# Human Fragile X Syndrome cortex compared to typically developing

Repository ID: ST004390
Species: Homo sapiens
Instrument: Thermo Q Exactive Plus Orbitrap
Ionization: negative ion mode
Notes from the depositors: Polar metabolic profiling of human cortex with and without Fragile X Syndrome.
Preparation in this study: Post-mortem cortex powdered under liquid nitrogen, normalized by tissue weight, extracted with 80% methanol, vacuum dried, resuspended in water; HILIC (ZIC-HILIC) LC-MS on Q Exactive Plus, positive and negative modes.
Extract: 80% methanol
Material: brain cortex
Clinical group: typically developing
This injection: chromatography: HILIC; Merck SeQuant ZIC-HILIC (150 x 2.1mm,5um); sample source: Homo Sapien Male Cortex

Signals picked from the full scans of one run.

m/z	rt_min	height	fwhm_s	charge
175.946	10.09	1.9e5	11	-
99.007	10.09	1.7e5	20	-
312.891	10.09	1.6e5	15	-
195.050	10.09	1.4e5	24	-
159.029	10.09	1.1e5	17	-
445.083	10.09	1.1e5	11	-
199.001	10.09	1.0e5	33	-
235.913	10.09	8.7e4	13	-
261.008	10.09	8.6e4	17	-
131.034	10.09	8.4e4	42	-
205.052	10.09	7.6e4	20	-
554.159	10.09	7.5e4	9	-
378.956	10.09	6.9e4	11	-
97.028	10.09	6.9e4	11	-
253.924	10.09	6.5e4	10	-
500.093	10.09	5.8e4	10	-
194.022	10.09	4.9e4	11	-
383.100	10.09	4.8e4	11	-
473.082	10.09	4.8e4	18	-
185.988	10.09	4.7e4	19	-
313.165	10.09	3.1e4	17	-
372.105	10.09	2.9e4	9	-
429.944	10.09	2.9e4	10	-
284.916	10.09	2.9e4	7	-
360.123	10.10	1.2e5	11	1
318.989	10.10	1.1e5	11	-
396.067	10.10	1.1e5	14	1
482.102	10.10	8.8e4	13	-
623.135	10.10	4.0e4	16	-
259.141	10.10	4.0e4	14	-
462.030	10.10	3.9e4	27	-
581.210	10.10	3.2e4	11	-
380.133	10.10	3.2e4	13	-
397.021	10.10	3.1e4	11	-
235.991	10.10	3.1e4	14	-
226.996	10.12	1.4e5	13	-
279.037	10.12	1.1e5	7	-
221.012	10.12	9.5e4	11	-
113.023	10.12	8.9e4	20	-
349.054	10.12	8.1e4	12	-
